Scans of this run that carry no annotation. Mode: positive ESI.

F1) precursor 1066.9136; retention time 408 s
**top [above 60% of base peak]** 129.1001, 136.0721, 159.0880
**high [25-60%]** 110.0692, 120.0779, 130.1009, 157.0556, 167.0775, 183.1463, 185.0895, 186.0869, 187.0680, 200.0998, 201.0880, 213.0822, 300.1135, 500.2255, 593.3077, 812.4258, 812.7539, 813.0900
**mid [5-25%]** 270.1359

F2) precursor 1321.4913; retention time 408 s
**top [above 60% of base peak]** 120.0775
**high [25-60%]** 129.1003, 132.1011, 136.0717, 152.0514, 185.1214, 200.0957, 266.1555, 284.1175, 369.2036, 628.3125, 656.3348, 713.6195, 731.6304, 912.8201
**mid [5-25%]** 139.0808, 189.1206, 324.1267, 355.1904, 649.5842, 656.5857, 685.3492

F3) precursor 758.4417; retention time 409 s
**top [above 60% of base peak]** 129.0995
**high [25-60%]** 110.0698, 120.0791, 136.0733, 159.0876
**mid [5-25%]** 119.0471, 130.0635, 132.0774, 141.0983, 166.0582, 173.1234, 183.1454, 185.0885, 186.0880, 186.1193, 201.1173, 216.1320, 226.1517, 237.1260, 240.1313, 251.1459, 298.1358

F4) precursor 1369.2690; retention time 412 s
**top [above 60% of base peak]** 120.0807, 129.1016, 132.1019, 136.0748, 189.1222, 284.1221
**high [25-60%]** 103.0560, 104.0531, 185.1244, 185.1633, 201.1205, 203.1077, 213.1591, 244.0899, 277.1515, 369.2107, 585.3039, 649.3344, 656.5964, 685.1072, 912.8220, 1288.1842

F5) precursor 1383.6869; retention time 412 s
**top [above 60% of base peak]** 120.0803, 129.1012, 136.0750
**high [25-60%]** 157.0977, 189.1219, 204.0810, 226.1529, 231.0957, 249.1580, 266.1625, 284.1255, 656.3420, 842.1038, 912.8211
**mid [5-25%]** 115.0844, 168.0665, 211.8119, 213.1561, 603.3099, 624.8168, 684.8531, 974.1891

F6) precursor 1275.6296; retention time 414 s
**top [above 60% of base peak]** 120.0796, 129.1025, 136.0773, 185.0899
**high [25-60%]** 129.0662, 173.1297, 185.0635, 189.1224, 200.1366, 203.0974, 226.1192, 284.1246, 366.1335, 369.2123, 628.9257, 631.8376, 649.5853, 656.5884, 657.0927, 684.8627, 804.0667, 913.1600

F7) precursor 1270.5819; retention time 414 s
**top [above 60% of base peak]** 120.0790, 129.1031, 136.0751, 284.1205
**high [25-60%]** 110.0717, 183.1082, 191.1173, 203.0982, 216.0986, 226.0807, 226.1161, 226.1510, 227.1002, 370.2165, 397.2137, 614.1384, 631.8238, 649.5941, 650.3395, 684.8588, 702.6414, 874.7927

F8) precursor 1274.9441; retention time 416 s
**top [above 60% of base peak]** 120.0816, 143.1184, 284.1216
**high [25-60%]** 104.0561, 110.0704, 112.0777, 129.1015, 136.0750, 138.0544, 189.1227, 191.1106, 200.1019, 213.1606, 231.0991, 245.0743, 246.1260, 324.1305, 366.1392, 397.2027, 677.8574, 685.1033, 731.1340

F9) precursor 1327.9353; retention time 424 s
**top [above 60% of base peak]** 129.1016, 284.1266
**high [25-60%]** 120.0820, 136.0758, 200.1007, 216.1345, 460.2448, 624.8346, 639.6337, 684.8727, 685.1172, 695.0385, 943.5116, 1143.3969, 1303.1378
**mid [5-25%]** 169.0977, 376.1915, 414.2675, 428.1827, 656.3069, 744.3667, 1261.9077

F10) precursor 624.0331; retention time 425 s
**top [above 60% of base peak]** 622.0290
**mid [5-25%]** 540.0060
**low [below 5%]** 477.9894, 558.0148

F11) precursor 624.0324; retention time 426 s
**top [above 60% of base peak]** 622.0293
**mid [5-25%]** 477.9875, 540.0049
**low [below 5%]** 558.0151

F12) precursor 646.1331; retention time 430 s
**top [above 60% of base peak]** 646.1332
**high [25-60%]** 587.1159
**mid [5-25%]** 100.0832, 102.0697, 110.0708, 129.1019, 141.1088, 144.0864, 155.0956, 164.0908, 168.1076, 188.1006, 237.1400, 321.2133, 326.2058, 363.9288, 399.1075, 402.9129, 479.9211, 571.2166, 614.3452, 644.0129

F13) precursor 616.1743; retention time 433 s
**top [above 60% of base peak]** 616.1752
**high [25-60%]** 557.1589
**mid [5-25%]** 124.0768, 133.0839, 235.8043, 419.2100, 498.1465, 558.1631, 559.1708, 614.1791
**low [below 5%]** 110.0716, 120.0863, 130.0477, 176.8259, 237.0819, 349.9666, 357.1915, 463.7428, 533.5578, 540.0154, 556.1661, 568.2986

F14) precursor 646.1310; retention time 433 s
**top [above 60% of base peak]** 646.1326
**high [25-60%]** 133.0862, 166.0880, 587.1167, 644.0057
**mid [5-25%]** 102.0684, 127.0615, 135.0941, 136.0638, 144.0730, 159.0678, 177.1098, 182.0983, 204.0672, 235.9936, 304.1256, 321.1848, 519.2740, 547.1283, 582.3348, 588.1146, 626.8635

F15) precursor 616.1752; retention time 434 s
**top [above 60% of base peak]** 616.1760
**high [25-60%]** 557.1616
**mid [5-25%]** 558.1637, 614.1791
**low [below 5%]** 498.1465, 499.1546, 543.1431, 555.1663, 559.1656

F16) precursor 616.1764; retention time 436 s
**top [above 60% of base peak]** 616.1761
**high [25-60%]** 557.1628
**mid [5-25%]** 558.1646, 614.1804
**low [below 5%]** 498.1476, 555.1652, 559.1683

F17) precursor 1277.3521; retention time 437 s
**top [above 60% of base peak]** 615.1681, 616.1725
**high [25-60%]** 1231.3490, 1232.3434
**mid [5-25%]** 120.0791, 129.1022, 136.0730, 477.2629, 498.1425, 571.1763, 572.1810, 598.1636, 613.1752, 614.1706, 617.1786, 656.5876, 1229.3430, 1230.3430, 1233.3452
**low [below 5%]** 110.0707, 597.1551, 656.3381

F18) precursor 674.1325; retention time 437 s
**top [above 60% of base peak]** 616.1743
**high [25-60%]** 617.1738
**mid [5-25%]** 120.0804, 129.1020, 136.0717, 144.0791, 146.0942, 152.0545, 193.1127, 200.0999, 258.1416, 262.1316, 521.1360, 522.1379, 557.1600, 558.1740, 594.1651, 618.1907, 638.1539, 656.1663, 657.1728
**low [below 5%]** 133.0883

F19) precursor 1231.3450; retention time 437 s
**top [above 60% of base peak]** 615.1674
**high [25-60%]** 616.1719, 1231.3467
**mid [5-25%]** 120.0820, 498.1466, 542.1344, 571.1785, 572.1832, 613.1693, 617.1746, 1229.3475
**low [below 5%]** 560.1501, 598.1616

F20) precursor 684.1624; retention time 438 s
**top [above 60% of base peak]** 521.1357, 594.1654, 656.1669
**high [25-60%]** 638.1606, 657.1654
**mid [5-25%]** 110.0705, 120.0796, 129.1032, 133.0875, 244.0905, 498.1465, 499.1474, 522.1360, 539.1516, 569.3065, 580.1437, 595.1674, 612.1747, 622.0288, 639.1604, 654.1672, 658.1717

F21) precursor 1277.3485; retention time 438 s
**top [above 60% of base peak]** 615.1660, 616.1700
**high [25-60%]** 571.1776, 617.1786, 1231.3433, 1232.3491
**mid [5-25%]** 120.0815, 136.0756, 244.0956, 560.1523, 572.1752, 597.1578, 598.1625, 613.1733, 614.1775, 618.1804, 1229.3497, 1230.3556, 1233.3450
**low [below 5%]** 110.0711, 284.1250, 907.4968

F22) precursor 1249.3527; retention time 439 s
**top [above 60% of base peak]** 615.1675, 616.1727
**high [25-60%]** 120.0814, 571.1777, 617.1781, 1231.3480, 1232.3481
**mid [5-25%]** 110.0715, 129.1047, 136.0729, 138.0547, 216.0945, 226.1147, 284.1225, 572.1862, 613.1628, 614.1739, 618.1799, 956.4979, 1229.3345, 1230.3683, 1233.3381

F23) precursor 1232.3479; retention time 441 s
**top [above 60% of base peak]** 615.1686
**high [25-60%]** 571.1760, 616.1704
**mid [5-25%]** 129.0991, 498.1498, 572.1771, 597.1542, 617.1763, 1232.3521
**low [below 5%]** 1230.3495

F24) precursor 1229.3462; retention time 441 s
**top [above 60% of base peak]** 615.1671
**high [25-60%]** 571.1802, 616.1710
**mid [5-25%]** 120.0807, 129.0999, 498.1482, 572.1786, 613.1739, 614.1780, 617.1793
**low [below 5%]** 555.1487, 618.1818, 1229.3436

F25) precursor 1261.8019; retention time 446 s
**top [above 60% of base peak]** 204.1339, 314.1165, 326.1705, 454.2281, 794.4007
**high [25-60%]** 120.0819, 129.1017, 136.0757, 183.1493, 244.0906, 315.1271, 327.1750, 429.1795, 525.2650, 616.1725, 631.3421, 741.3216, 795.4052, 907.4827, 908.4943, 1020.5717, 1091.6078

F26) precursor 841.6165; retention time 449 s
**top [above 60% of base peak]** 120.0798, 129.1022
**high [25-60%]** 136.0746, 183.1483, 187.1423, 221.1282, 244.0906, 284.1951, 315.1257, 326.1704, 794.4012
**mid [5-25%]** 171.1121, 185.1269, 204.1341, 215.1376, 217.0637, 233.1644, 234.1205, 242.1501, 245.0951, 249.1210, 525.2617

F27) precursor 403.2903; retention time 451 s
**top [above 60% of base peak]** 403.2911
**mid [5-25%]** 99.0835, 115.9606, 126.9578, 133.9705, 139.0105, 140.0389, 140.9945, 167.9479, 169.0239, 171.1366, 177.0162, 198.8984, 211.9306, 287.9502, 318.9907, 331.9574, 337.0288, 341.2439, 359.2395, 375.9606, 391.9799

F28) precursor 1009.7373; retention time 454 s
**top [above 60% of base peak]** 120.0800, 136.0752, 326.1697, 794.4004
**high [25-60%]** 129.1024, 183.1494, 204.1344, 217.0635, 244.0898, 314.1136, 315.1272, 355.2298, 631.3419, 907.4824
**mid [5-25%]** 185.1276, 201.0685, 211.1440, 278.1112, 284.1964, 454.2323, 525.2676, 795.4044

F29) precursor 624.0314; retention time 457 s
**top [above 60% of base peak]** 622.0293
**mid [5-25%]** 477.9876, 540.0044
**low [below 5%]** 558.0155

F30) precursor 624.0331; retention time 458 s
**top [above 60% of base peak]** 622.0293
**mid [5-25%]** 477.9883, 540.0050
**low [below 5%]** 558.0148

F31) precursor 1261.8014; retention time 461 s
**top [above 60% of base peak]** 129.1021, 136.0766, 183.1480, 315.1248, 326.1705, 454.2303, 1020.5731
**high [25-60%]** 120.0791, 204.1336, 244.0940, 313.1809, 314.1150, 317.2135, 355.2286, 407.1523, 427.2003, 631.3373, 741.3218, 794.4042, 907.4824, 908.4864, 1091.6064

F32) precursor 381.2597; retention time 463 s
**top [above 60% of base peak]** 381.2596
**high [25-60%]** 171.0632
**mid [5-25%]** 172.0650, 173.0788
**low [below 5%]** 64.0811, 127.9908, 134.0219, 142.9922, 172.9094, 175.1514, 180.9841, 199.0609, 221.0108, 222.8616, 224.8960, 245.0722, 253.9102, 283.1869, 316.8781, 332.9395, 341.2343, 368.2303

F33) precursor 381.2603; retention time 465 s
**top [above 60% of base peak]** 381.2615
**high [25-60%]** 171.0629
**mid [5-25%]** 141.0002, 173.0762, 184.9986, 209.1213
**low [below 5%]** 117.0259, 119.0863, 136.9324, 167.0552, 191.9902, 239.8599, 247.1646, 277.0125, 281.1335, 299.1587, 309.0400, 313.1752, 313.2370, 314.9209, 321.2525, 330.2789

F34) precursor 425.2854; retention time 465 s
**top [above 60% of base peak]** 215.0893, 425.2847
**mid [5-25%]** 132.9287, 149.9393, 158.9625, 196.1633, 209.0840, 217.1071, 222.9032, 228.9112, 255.9813, 264.1050, 273.8489, 286.2425, 313.2062, 319.2162, 327.2579, 332.2152, 332.9757, 354.9709, 379.3325, 389.3082

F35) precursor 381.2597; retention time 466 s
**top [above 60% of base peak]** 381.2596
**high [25-60%]** 171.0624
**mid [5-25%]** 172.0642, 173.0769
**low [below 5%]** 117.0711, 127.0369, 129.0516, 132.0913, 133.0663, 140.9940, 159.0101, 188.9123, 220.8956, 233.0044, 264.9747, 268.7903, 269.9337, 291.9406, 313.2039, 321.2336, 362.3682, 363.2473

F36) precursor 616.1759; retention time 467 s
**top [above 60% of base peak]** 616.1751
**high [25-60%]** 557.1602
**mid [5-25%]** 498.1501, 540.0024, 558.1653, 559.1655, 614.1802
**low [below 5%]** 102.0697, 140.9955, 144.0805, 152.0619, 177.1117, 183.8540, 189.0845, 240.1093, 370.1629, 515.3136, 544.1489, 555.1693, 556.1658, 560.1680, 598.6511

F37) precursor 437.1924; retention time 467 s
**top [above 60% of base peak]** 437.1923
**mid [5-25%]** 127.0996, 164.0526, 167.1040, 183.9942, 184.0724, 198.9740, 201.8838, 208.9661, 215.0450, 220.0898, 244.9197, 263.0852, 285.0699, 295.1943, 304.1265, 337.8210, 346.2319, 357.8175, 373.2748, 381.2585, 419.1407

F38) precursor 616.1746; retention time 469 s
**top [above 60% of base peak]** 616.1754
**high [25-60%]** 557.1636
**mid [5-25%]** 437.1932, 558.1678, 559.1731, 614.1753
**low [below 5%]** 144.0734, 175.0883, 177.1115, 189.0492, 213.1708, 311.0175, 385.1892, 438.1987, 441.7051, 467.2469, 477.9892, 498.1498, 540.0121, 554.1529, 555.1736, 613.3504

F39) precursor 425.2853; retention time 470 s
**top [above 60% of base peak]** 215.0871, 425.2850
**mid [5-25%]** 111.0447, 119.0842, 136.9254, 161.0032, 171.0654, 177.0242, 186.9585, 189.0353, 203.8997, 210.1792, 210.8467, 216.9838, 217.1020, 228.9082, 264.1212, 283.8865, 339.2218, 344.2486, 365.2700, 379.1080

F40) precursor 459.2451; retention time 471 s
**top [above 60% of base peak]** 459.2434
**high [25-60%]** 119.0859
**mid [5-25%]** 107.0882, 109.9290, 121.0990, 125.9727, 135.0802, 136.0731, 163.1449, 177.0189, 181.0510, 186.9259, 199.1227, 222.9893, 245.0006, 267.9469, 285.1002, 309.3686, 319.1990, 385.0488, 404.3749, 436.9762

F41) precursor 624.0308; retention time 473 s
**top [above 60% of base peak]** 622.0287
**mid [5-25%]** 477.9873, 540.0055
**low [below 5%]** 393.9695, 558.0151

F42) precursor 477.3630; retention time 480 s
**top [above 60% of base peak]** 250.1767
**high [25-60%]** 477.3653
**mid [5-25%]** 120.9636, 146.0125, 159.1155, 184.9662, 190.0150, 204.0843, 208.0592, 230.0284, 237.9305, 242.0785, 242.9825, 251.1769, 253.0589, 258.1053, 259.0866, 341.2311, 355.1546, 361.0225, 413.9643, 433.1524

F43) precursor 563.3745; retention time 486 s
**top [above 60% of base peak]** 563.3738
**mid [5-25%]** 133.1215, 133.9622, 138.0466, 140.0801, 155.0969, 162.9649, 190.1166, 208.0765, 216.9840, 241.1487, 259.1219, 275.1218, 298.1653, 298.8762, 330.1023, 370.1021, 384.0085, 393.0411, 416.2203, 460.1079, 501.9328

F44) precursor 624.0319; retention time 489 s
**top [above 60% of base peak]** 622.0291
**mid [5-25%]** 540.0043
**low [below 5%]** 477.9879

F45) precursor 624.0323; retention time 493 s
**top [above 60% of base peak]** 622.0288
**mid [5-25%]** 477.9879, 540.0048

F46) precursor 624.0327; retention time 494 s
**top [above 60% of base peak]** 622.0287
**mid [5-25%]** 540.0045
**low [below 5%]** 477.9881

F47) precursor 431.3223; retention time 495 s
**top [above 60% of base peak]** 431.3212
**mid [5-25%]** 104.1081, 108.0448, 113.0626, 131.0880, 133.0637, 184.0778, 206.9825, 220.1075, 223.1258, 245.8196, 274.7411, 293.0761, 295.1907, 301.0793, 311.0736, 311.1648, 311.8430, 332.2072, 384.9123, 387.1462, 413.2405

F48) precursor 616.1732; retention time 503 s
**top [above 60% of base peak]** 616.1749
**high [25-60%]** 557.1598
**mid [5-25%]** 124.0791, 133.0868, 168.1051, 185.0134, 208.1309, 265.0493, 265.1690, 317.1189, 333.0666, 337.2766, 363.0687, 400.3119, 439.2200, 481.1763, 487.8751, 540.0187, 542.3453, 558.1757, 582.8389, 614.2053

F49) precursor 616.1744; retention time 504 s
**top [above 60% of base peak]** 616.1747
**high [25-60%]** 557.1646
**mid [5-25%]** 97.0286, 129.0974, 164.0526, 166.0932, 177.1062, 192.1087, 226.0750, 314.2792, 317.0657, 329.9576, 338.4169, 343.2020, 383.1244, 439.2481, 445.2256, 486.9271, 498.1522, 532.2409, 539.9997, 559.1758

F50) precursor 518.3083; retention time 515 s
**top [above 60% of base peak]** 184.0686
**high [25-60%]** 146.9778
**mid [5-25%]** 104.1046, 124.9956, 313.2663, 314.2687, 459.2373, 518.3089

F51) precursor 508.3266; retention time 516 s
**top [above 60% of base peak]** 184.0686
**mid [5-25%]** 104.1047, 185.0680, 325.2670, 337.2654, 508.3291
**low [below 5%]** 326.2633, 338.2709, 490.3180

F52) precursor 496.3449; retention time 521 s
**top [above 60% of base peak]** 184.0756
**mid [5-25%]** 104.1080, 125.0007, 185.0772, 313.2748, 478.3315, 496.3434

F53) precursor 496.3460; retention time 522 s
**top [above 60% of base peak]** 184.0759
**high [25-60%]** 104.1082
**mid [5-25%]** 125.0008, 185.0774, 313.2746, 478.3314, 496.3432

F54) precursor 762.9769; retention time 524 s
**top [above 60% of base peak]** 104.1070, 518.3184
**high [25-60%]** 184.0729, 459.2470
**mid [5-25%]** 120.0841, 129.1005, 146.9792, 198.0905, 207.1541, 287.1277, 313.2725, 375.2515, 403.9590, 460.2469, 480.3270, 496.3415, 497.3387, 515.3080, 515.8050, 516.3135, 519.3173, 520.3258

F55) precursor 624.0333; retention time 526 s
**top [above 60% of base peak]** 622.0292
**mid [5-25%]** 540.0045
**low [below 5%]** 477.9877

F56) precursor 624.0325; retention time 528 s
**top [above 60% of base peak]** 622.0291
**mid [5-25%]** 477.9878, 540.0057
**low [below 5%]** 558.0158

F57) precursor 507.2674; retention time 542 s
**top [above 60% of base peak]** 184.0716
**high [25-60%]** 507.2661
**mid [5-25%]** 104.1060, 124.9995, 161.0318, 176.9918, 195.0030, 210.9651, 225.1226, 268.0088, 269.0454, 287.1411, 313.2767, 314.2755, 327.2890, 337.2722, 365.3031, 389.1906, 415.2231, 429.2693, 443.2188, 505.3092

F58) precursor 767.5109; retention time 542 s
**top [above 60% of base peak]** 767.5112
**mid [5-25%]** 101.0760, 104.1020, 120.0835, 129.1036, 134.0863, 168.1067, 177.1141, 184.0707, 193.1057, 213.0828, 225.1644, 226.1237, 249.1217, 260.1210, 290.2111, 341.1356, 425.9317, 462.8917, 500.0726, 618.8517, 668.9152

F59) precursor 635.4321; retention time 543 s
**top [above 60% of base peak]** 635.4305
**low [below 5%]** 117.0969, 129.1002, 130.0908, 144.0758, 152.0545, 173.0218, 184.0703, 192.9554, 223.9282, 284.1544, 314.2052, 315.0359, 363.0117, 380.1886, 384.3236, 447.2284, 484.0232, 541.0173, 602.5435, 622.0284, 633.6653

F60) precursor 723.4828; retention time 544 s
**top [above 60% of base peak]** 723.4892
**mid [5-25%]** 102.0717, 104.1081, 110.0702, 124.0812, 129.1026, 133.0594, 133.0821, 184.0724, 197.0775, 204.0729, 235.1210, 274.0364, 304.2469, 338.1207, 349.1882, 372.0162, 468.0722, 485.2624, 498.6067, 512.7853, 533.3328

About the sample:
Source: Homo sapiens
MS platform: maXis
Preparation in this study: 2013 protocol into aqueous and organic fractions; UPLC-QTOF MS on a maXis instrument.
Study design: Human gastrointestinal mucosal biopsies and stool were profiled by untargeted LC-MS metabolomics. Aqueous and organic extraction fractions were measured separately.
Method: aqueous extract, maXis
Material: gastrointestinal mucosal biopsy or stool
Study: Human dataset
